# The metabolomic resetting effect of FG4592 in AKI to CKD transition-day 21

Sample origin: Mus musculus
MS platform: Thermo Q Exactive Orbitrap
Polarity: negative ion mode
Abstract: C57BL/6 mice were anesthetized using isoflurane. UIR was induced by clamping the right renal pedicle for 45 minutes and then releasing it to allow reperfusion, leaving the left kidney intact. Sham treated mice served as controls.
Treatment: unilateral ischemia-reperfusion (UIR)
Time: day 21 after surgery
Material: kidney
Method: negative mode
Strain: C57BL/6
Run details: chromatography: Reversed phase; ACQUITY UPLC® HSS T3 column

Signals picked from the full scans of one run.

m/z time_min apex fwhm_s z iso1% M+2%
88.039 0.51 6.3e5 3 - - -
112.050 0.51 5.9e5 3 - - -
118.049 0.51 5.7e5 8 - - -
148.042 0.51 5.6e5 5 - - -
215.009 0.51 5.5e5 36 - - -
102.054 0.51 5.3e5 3 - - -
283.265 0.51 5.2e5 3 - - -
143.034 0.51 4.6e5 3 - - -
227.077 0.51 4.4e5 3 - - -
271.228 0.51 4.3e5 3 - - -
142.050 0.51 3.9e5 11 - - -
198.032 0.51 3.8e5 5 - - -
135.970 0.51 3.6e5 3 - - -
269.213 0.51 3.5e5 3 - - -
279.233 0.51 3.4e5 3 - - -
104.034 0.51 3.1e5 6 - - -
151.060 0.51 2.9e5 9 - - -
146.023 0.51 2.8e5 5 - - -
99.924 0.51 2.6e5 5 - - -
126.018 0.51 2.5e5 5 - - -
163.060 0.51 2.4e5 12 - - -
96.008 0.51 2.1e5 3 - - -
144.044 0.51 2.1e5 17 - - -
209.066 0.51 2.0e5 6 - - -
285.077 0.51 1.8e5 48 - - -
115.039 0.51 1.7e5 34 - - -
158.060 0.51 1.6e5 3 - - -
156.065 0.51 1.6e5 48 - - -
446.969 0.51 1.5e5 3 - - -
297.244 0.51 1.4e5 3 - - -
297.119 0.51 1.3e5 6 - - -
140.034 0.51 1.3e5 35 - - -
98.023 0.51 1.2e5 25 - - -
200.029 0.51 1.2e5 5 - - -
153.029 0.51 1.2e5 8 - - -
147.044 0.51 1.2e5 5 - - -
287.089 0.51 1.2e5 5 - - -
192.066 0.51 1.1e5 16 - - -
221.081 0.51 1.1e5 6 - - -
379.235 0.51 1.1e5 3 - - -
